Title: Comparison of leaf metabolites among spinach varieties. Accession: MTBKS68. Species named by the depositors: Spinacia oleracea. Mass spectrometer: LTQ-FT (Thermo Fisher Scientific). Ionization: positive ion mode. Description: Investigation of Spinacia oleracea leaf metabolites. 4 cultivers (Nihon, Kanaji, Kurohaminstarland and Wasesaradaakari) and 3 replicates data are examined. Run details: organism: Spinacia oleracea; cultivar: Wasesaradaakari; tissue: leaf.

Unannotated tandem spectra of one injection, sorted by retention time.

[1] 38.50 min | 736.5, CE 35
strong (>30%): 595.3

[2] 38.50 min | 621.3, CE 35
strong (>30%): 561.2
medium (5-30%): 562.2 589.2 593.3
weak (<5%): 487.3 529.1 533.3 594.3

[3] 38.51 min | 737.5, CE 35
strong (>30%): 596.4
medium (5-30%): 595.6

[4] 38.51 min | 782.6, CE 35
strong (>30%): 553.9
medium (5-30%): 450.9 500.4 504.4 522.3 610.3 641.5 690.2 707.9 735.9

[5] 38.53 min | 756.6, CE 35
strong (>30%): 478.2 496.0 500.5 594.1 600.5
medium (5-30%): 496.6 499.2 518.4 574.7 601.4

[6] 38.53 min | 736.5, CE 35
strong (>30%): 595.4

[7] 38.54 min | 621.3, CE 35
strong (>30%): 561.3
medium (5-30%): 562.3 589.2 593.2
weak (<5%): 487.2 529.2 533.2 594.3

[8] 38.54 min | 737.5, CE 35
strong (>30%): 595.8 596.5

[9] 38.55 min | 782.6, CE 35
strong (>30%): 502.1 522.4 551.0 590.4 623.7 641.5 642.8 722.4 738.7 764.3

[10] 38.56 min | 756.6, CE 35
strong (>30%): 478.4 500.3 600.4
medium (5-30%): 420.7 496.3 573.7 599.3 601.6 688.4

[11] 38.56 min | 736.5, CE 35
strong (>30%): 595.4

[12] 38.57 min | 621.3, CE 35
strong (>30%): 561.3
medium (5-30%): 562.3 589.3 593.3
weak (<5%): 487.3 529.1 533.3 594.2

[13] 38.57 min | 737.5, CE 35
strong (>30%): 595.8 596.4

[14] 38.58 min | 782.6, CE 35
strong (>30%): 501.3 522.3 530.3 554.7 599.4 606.2 643.4 692.4 693.2 757.2

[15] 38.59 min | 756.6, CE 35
strong (>30%): 478.6 496.3 500.3
medium (5-30%): 317.1 459.1 573.3 594.3 601.5 702.9 738.5

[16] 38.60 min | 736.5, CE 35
strong (>30%): 595.3

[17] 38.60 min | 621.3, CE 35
strong (>30%): 561.2
medium (5-30%): 533.2 562.2 589.2 593.2
weak (<5%): 487.2 529.2 594.4

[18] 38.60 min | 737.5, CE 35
strong (>30%): 596.3

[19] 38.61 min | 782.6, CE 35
strong (>30%): 385.7 478.6 500.6 502.0 641.4 684.4 713.8 723.0 736.0 770.6

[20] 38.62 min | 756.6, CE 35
strong (>30%): 478.4 496.3 500.5 573.0 594.4
medium (5-30%): 317.3 364.8 596.2 599.7 601.3

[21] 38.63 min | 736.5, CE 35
strong (>30%): 595.3

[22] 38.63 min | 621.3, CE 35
strong (>30%): 561.2
medium (5-30%): 533.2 562.3 589.2 593.2
weak (<5%): 487.3 529.2 594.3

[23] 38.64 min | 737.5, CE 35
strong (>30%): 595.8 596.5

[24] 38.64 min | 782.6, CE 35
strong (>30%): 385.4 500.2 502.4 539.7 610.4 670.7 693.8 738.3 750.7 753.5

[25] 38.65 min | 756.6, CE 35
strong (>30%): 496.3 500.2 600.5 601.6
medium (5-30%): 428.4 494.3 573.2 663.3 708.7 734.3

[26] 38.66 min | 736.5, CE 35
strong (>30%): 595.3

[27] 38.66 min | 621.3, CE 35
strong (>30%): 561.2
medium (5-30%): 562.2 589.2 593.3
weak (<5%): 487.3 529.2 533.4 594.2

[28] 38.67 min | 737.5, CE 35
strong (>30%): 596.4
medium (5-30%): 595.6

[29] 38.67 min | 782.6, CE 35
strong (>30%): 500.5 502.1 504.5 514.9 522.5 610.4 641.5 651.5 665.2 764.3

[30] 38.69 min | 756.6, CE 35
strong (>30%): 478.5 496.1 500.3 523.8 627.9
medium (5-30%): 335.4 520.6 573.6 600.7 601.3

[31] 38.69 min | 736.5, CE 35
strong (>30%): 595.4

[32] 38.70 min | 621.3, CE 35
strong (>30%): 561.3
medium (5-30%): 589.3 593.2
weak (<5%): 487.2 529.2 533.3 562.3 594.3

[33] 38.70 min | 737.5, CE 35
strong (>30%): 596.4
medium (5-30%): 595.5

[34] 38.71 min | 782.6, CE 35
strong (>30%): 478.4 502.4 522.4 641.4 694.4
medium (5-30%): 439.1 500.3 505.2 520.4 723.2

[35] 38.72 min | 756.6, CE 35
strong (>30%): 478.3 496.4 500.3 601.2
medium (5-30%): 333.1 422.6 573.4 692.5 709.9 729.1

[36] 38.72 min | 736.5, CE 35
strong (>30%): 595.3

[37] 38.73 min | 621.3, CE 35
strong (>30%): 561.3
medium (5-30%): 562.2 589.2 593.2
weak (<5%): 487.2 529.2 533.3 594.3

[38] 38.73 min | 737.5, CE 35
strong (>30%): 596.4
medium (5-30%): 595.5

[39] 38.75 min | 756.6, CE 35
strong (>30%): 478.2 496.3 500.4 571.6 573.3
medium (5-30%): 600.9 601.6 609.6 740.4

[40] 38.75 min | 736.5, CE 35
strong (>30%): 595.4

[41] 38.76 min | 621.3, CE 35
strong (>30%): 561.2
medium (5-30%): 562.2 589.2 593.2
weak (<5%): 487.3 529.3 533.2 594.3

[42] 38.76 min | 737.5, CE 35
strong (>30%): 596.4
medium (5-30%): 595.5

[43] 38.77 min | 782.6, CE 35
strong (>30%): 346.7 500.4 502.1 518.6 522.5 639.8 711.4 715.5 736.2 764.6

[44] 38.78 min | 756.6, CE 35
strong (>30%): 478.6 496.4 500.5 518.4 549.5 600.9
medium (5-30%): 310.0 573.6 657.5 669.0

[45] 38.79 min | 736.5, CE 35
strong (>30%): 595.4

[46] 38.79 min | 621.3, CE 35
strong (>30%): 561.2
medium (5-30%): 533.2 562.3 589.2 593.2
weak (<5%): 487.2 529.2 594.4

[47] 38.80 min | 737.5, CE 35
strong (>30%): 596.4
medium (5-30%): 595.6

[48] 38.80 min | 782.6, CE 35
strong (>30%): 463.8 491.4 500.2 522.5 548.4 602.5 610.5 641.4 652.4 764.3

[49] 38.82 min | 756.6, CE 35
strong (>30%): 478.3 496.4 500.3 615.5
medium (5-30%): 494.4 501.1 573.2 600.0 628.3 710.4

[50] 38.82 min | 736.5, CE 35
strong (>30%): 595.4

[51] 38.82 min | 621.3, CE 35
strong (>30%): 561.2
medium (5-30%): 562.3 589.2 593.3
weak (<5%): 487.3 529.2 533.2 594.3

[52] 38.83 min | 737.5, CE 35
strong (>30%): 596.4
medium (5-30%): 595.5

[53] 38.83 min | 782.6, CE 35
strong (>30%): 500.2 502.5 504.3 553.4 608.6 641.4 643.6 651.2 692.3 750.1

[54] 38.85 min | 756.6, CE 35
strong (>30%): 478.2 495.8 496.4 500.2 600.3 601.3
medium (5-30%): 593.3 615.4 703.6 738.5

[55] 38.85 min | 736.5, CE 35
strong (>30%): 595.3

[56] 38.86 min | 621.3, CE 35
strong (>30%): 561.2
medium (5-30%): 533.2 562.3 589.2 593.3
weak (<5%): 487.2 529.3 594.3

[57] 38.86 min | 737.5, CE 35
strong (>30%): 596.4
medium (5-30%): 595.5

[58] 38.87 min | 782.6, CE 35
strong (>30%): 428.3 502.3 504.4 518.7 520.5 609.6 610.4 681.3 763.0 764.2

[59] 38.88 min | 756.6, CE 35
strong (>30%): 478.3 496.5 500.0
medium (5-30%): 494.4 512.2 518.1 551.4 573.6 599.5 710.3

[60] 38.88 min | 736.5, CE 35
strong (>30%): 595.4

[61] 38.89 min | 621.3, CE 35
strong (>30%): 561.3
medium (5-30%): 562.3 589.2 593.2
weak (<5%): 487.3 529.2 533.2 594.3

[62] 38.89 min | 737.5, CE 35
strong (>30%): 596.4
medium (5-30%): 595.6

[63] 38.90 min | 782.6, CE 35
strong (>30%): 361.3 381.3 500.3 601.6 609.3 610.4 641.4 684.4 708.4 733.7

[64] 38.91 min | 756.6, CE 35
strong (>30%): 478.4 496.5 500.4
medium (5-30%): 491.5 495.8 518.1 519.6 573.8 577.6 738.4

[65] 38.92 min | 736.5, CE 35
strong (>30%): 595.3

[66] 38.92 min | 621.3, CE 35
strong (>30%): 561.2
medium (5-30%): 533.3 562.2 589.2 593.3
weak (<5%): 487.2 529.2 594.3

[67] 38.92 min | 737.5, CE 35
strong (>30%): 596.4
medium (5-30%): 595.4

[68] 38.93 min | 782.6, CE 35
strong (>30%): 500.4 502.5 563.3 597.5 668.3 736.4
medium (5-30%): 385.5 522.5 585.3 642.4

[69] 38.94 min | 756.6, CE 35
strong (>30%): 478.4 496.3
medium (5-30%): 250.1 370.1 436.3 500.7 502.3 573.6
weak (<5%): 599.6

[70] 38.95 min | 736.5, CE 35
strong (>30%): 595.4

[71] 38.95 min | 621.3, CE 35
strong (>30%): 561.2 593.3
medium (5-30%): 562.2 589.2
weak (<5%): 487.2 529.1 533.3 594.2

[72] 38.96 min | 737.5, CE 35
strong (>30%): 596.4
medium (5-30%): 595.6

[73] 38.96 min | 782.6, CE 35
strong (>30%): 447.3 501.9 610.6 628.1 640.8 641.6 665.2 707.6 717.7 735.9

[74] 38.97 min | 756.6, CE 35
strong (>30%): 496.4 500.3 615.3
medium (5-30%): 476.2 478.0 529.3 573.4 574.7 599.5 600.5

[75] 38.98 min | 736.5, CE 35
strong (>30%): 595.3

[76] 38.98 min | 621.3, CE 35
strong (>30%): 561.3
medium (5-30%): 533.3 562.3 589.2 593.2
weak (<5%): 487.3 529.1 594.4

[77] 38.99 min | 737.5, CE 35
strong (>30%): 596.4
medium (5-30%): 595.6

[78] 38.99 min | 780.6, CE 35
strong (>30%): 385.5 460.9 502.4 509.6 520.5 554.1 599.0 651.2 736.2 764.2

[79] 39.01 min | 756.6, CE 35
strong (>30%): 478.4 496.5 500.4 600.5
medium (5-30%): 573.4 583.2 601.7 615.5 622.7 719.4

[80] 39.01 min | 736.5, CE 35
strong (>30%): 595.3

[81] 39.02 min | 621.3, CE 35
strong (>30%): 561.3
medium (5-30%): 533.3 562.3 589.2 593.2
weak (<5%): 487.3 529.2 594.3

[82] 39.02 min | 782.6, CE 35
strong (>30%): 399.4 489.8 502.4 520.4 522.3 549.1 610.4 641.5 745.1
medium (5-30%): 385.0

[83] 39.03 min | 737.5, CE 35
strong (>30%): 596.3

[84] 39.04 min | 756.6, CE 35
strong (>30%): 478.3 500.4 573.5 609.1
medium (5-30%): 229.3 494.7 496.6 502.4 520.4 594.4

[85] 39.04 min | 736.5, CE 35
strong (>30%): 595.3

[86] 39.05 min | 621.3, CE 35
strong (>30%): 561.2
medium (5-30%): 562.3 589.1 593.3
weak (<5%): 487.2 529.2 533.2 594.3

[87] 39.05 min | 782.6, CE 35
strong (>30%): 500.3 641.5 699.5
medium (5-30%): 346.4 491.5 616.4 637.9 643.5 703.0 764.3

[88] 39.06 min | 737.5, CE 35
strong (>30%): 596.4
medium (5-30%): 595.5

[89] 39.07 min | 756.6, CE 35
strong (>30%): 478.4 496.4 500.5
medium (5-30%): 400.2 444.9 600.2 601.3 609.1 711.4 734.0

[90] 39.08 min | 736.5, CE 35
strong (>30%): 595.4

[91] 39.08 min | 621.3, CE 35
strong (>30%): 561.3
medium (5-30%): 562.3 589.3 593.3
weak (<5%): 487.3 529.2 533.3 594.2

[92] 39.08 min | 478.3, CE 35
strong (>30%): 337.3
weak (<5%): 349.6 460.2

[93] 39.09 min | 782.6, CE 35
strong (>30%): 361.5 503.9 522.6 553.5 554.1 602.6 641.5 672.9 708.3 723.5

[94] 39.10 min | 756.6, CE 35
strong (>30%): 496.3 500.2 738.2
medium (5-30%): 478.0 492.3 500.9 518.2 573.5 585.5 600.7

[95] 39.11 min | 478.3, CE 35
strong (>30%): 337.3
weak (<5%): 349.6 460.2

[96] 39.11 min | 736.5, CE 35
strong (>30%): 595.4

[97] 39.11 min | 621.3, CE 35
strong (>30%): 561.2
medium (5-30%): 562.2 589.2 593.3
weak (<5%): 487.2 529.3 533.3 594.4

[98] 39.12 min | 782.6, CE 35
strong (>30%): 502.5 558.9 599.3 641.2 651.6 684.2 691.9 736.0 759.1 764.4

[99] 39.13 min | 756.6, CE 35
strong (>30%): 478.4 496.5 500.5 530.0 548.9
medium (5-30%): 277.4 502.6 600.7 601.5 695.6

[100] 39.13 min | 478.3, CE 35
strong (>30%): 337.3
weak (<5%): 460.2
